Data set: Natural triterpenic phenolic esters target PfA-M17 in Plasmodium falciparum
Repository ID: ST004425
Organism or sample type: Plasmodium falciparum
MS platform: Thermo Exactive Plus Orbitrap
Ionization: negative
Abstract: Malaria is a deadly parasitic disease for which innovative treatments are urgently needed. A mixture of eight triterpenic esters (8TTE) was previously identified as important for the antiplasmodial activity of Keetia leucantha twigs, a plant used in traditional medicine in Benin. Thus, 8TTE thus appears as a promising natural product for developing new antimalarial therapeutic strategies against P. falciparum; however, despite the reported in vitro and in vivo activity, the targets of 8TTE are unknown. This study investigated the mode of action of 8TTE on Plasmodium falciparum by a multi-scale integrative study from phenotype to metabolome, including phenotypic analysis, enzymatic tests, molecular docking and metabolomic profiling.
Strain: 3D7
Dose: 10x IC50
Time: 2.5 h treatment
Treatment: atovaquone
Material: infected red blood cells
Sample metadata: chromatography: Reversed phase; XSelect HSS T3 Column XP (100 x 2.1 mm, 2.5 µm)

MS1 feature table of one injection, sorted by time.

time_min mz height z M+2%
21.03 472.329 6.3e5 - -
21.04 484.410 1.9e6 1 -
21.04 393.347 1.3e6 1 -
21.04 399.357 2.1e6 1 -
21.04 319.226 1.1e6 1 -
21.04 374.264 1.0e6 - -
21.04 436.353 4.0e5 - -
21.05 337.285 3.5e6 1 -
21.05 448.305 7.3e5 1 -
21.06 465.331 3.9e6 1 4
21.06 373.261 1.8e6 - -
21.07 477.368 7.3e5 1 -
21.07 323.233 3.8e5 - -
21.08 334.285 1.2e6 1 -
21.08 568.431 1.1e6 1 -
21.08 713.577 5.5e5 1 -
21.08 387.321 5.5e5 - -
21.09 367.295 1.9e6 1 -
21.09 447.334 1.5e6 1 29
21.09 457.363 9.7e5 1 -
21.09 596.571 6.4e5 1 -
21.10 475.390 1.9e6 1 -
21.10 755.659 1.8e6 1 13
21.10 380.279 8.2e5 1 -
21.10 400.324 6.2e5 - -
21.10 519.397 5.6e5 - -
21.10 499.337 5.0e5 - -
21.10 299.258 4.0e5 - -
21.10 474.394 4.0e5 - -
21.10 307.274 4.0e5 - -
21.10 825.738 3.8e5 1 -
21.12 384.274 3.5e6 1 -
21.13 365.280 3.2e6 1 -
21.15 369.275 3.2e6 1 -
21.15 263.164 2.9e6 1 -
21.15 429.295 1.8e6 1 -
21.15 445.319 1.1e6 1 23
21.16 485.358 1.6e6 1 -
21.16 409.342 1.1e6 1 -
21.16 384.253 9.8e5 1 -
21.16 444.343 4.4e5 - -
21.17 461.314 6.2e5 1 -
21.17 498.353 4.5e5 - -
21.17 442.363 4.1e5 - -
21.17 405.251 4.0e5 - -
21.18 272.222 3.5e6 1 -
21.18 311.222 6.0e5 - -
21.18 395.327 4.3e5 - -
21.19 376.261 3.5e6 1 -
21.19 430.279 3.1e6 1 -
21.19 443.384 1.5e6 1 -
21.19 340.284 1.3e6 1 -
21.19 428.337 1.1e6 1 -
21.19 345.274 9.7e5 1 -
21.19 454.352 4.4e5 - -
21.19 567.435 3.7e5 - -
21.20 493.326 8.1e5 1 -
21.20 320.222 4.0e5 - -
21.20 375.264 3.9e5 - -
21.21 407.326 3.4e6 1 -
21.21 391.272 1.8e6 1 34
21.21 443.303 1.5e6 1 32
21.21 495.378 5.6e5 1 -
21.22 393.311 1.3e6 1 -
21.22 290.211 5.5e5 - -
21.22 321.253 4.4e5 - -
21.22 441.368 4.1e5 - -
21.22 376.321 3.7e5 - -
21.23 413.337 2.0e6 1 -
21.23 399.358 1.2e6 1 -
21.23 353.316 6.4e5 1 -
21.24 368.327 2.3e6 1 -
21.24 486.389 1.4e6 1 -
21.24 342.264 5.0e5 - -
21.26 368.279 1.0e6 1 -
21.26 470.358 6.6e5 1 -
21.26 344.279 3.7e5 - -
21.27 424.342 1.7e6 1 -
21.27 468.379 3.7e5 - -
21.28 469.399 6.8e5 1 -
21.29 465.332 3.8e6 1 -
21.29 404.304 2.2e6 1 34
21.29 399.285 2.0e6 1 -
21.29 371.290 1.9e6 1 -
21.29 403.272 4.9e5 - -
21.29 371.326 3.7e5 - -
21.29 337.204 3.7e5 - -
21.30 431.311 2.0e6 1 -
21.30 407.267 8.4e5 1 33
21.30 428.319 5.1e5 1 -
21.30 401.256 4.2e5 - -
21.31 425.301 3.4e6 1 -
21.31 469.435 3.3e6 1 4
21.31 426.369 4.3e5 - -
21.31 785.671 3.7e5 1 -
21.32 632.170 3.0e6 1 7
21.32 646.186 2.4e6 1 8
21.32 290.175 8.8e5 1 -
21.32 485.430 4.4e5 - -
21.32 747.515 4.4e5 - -
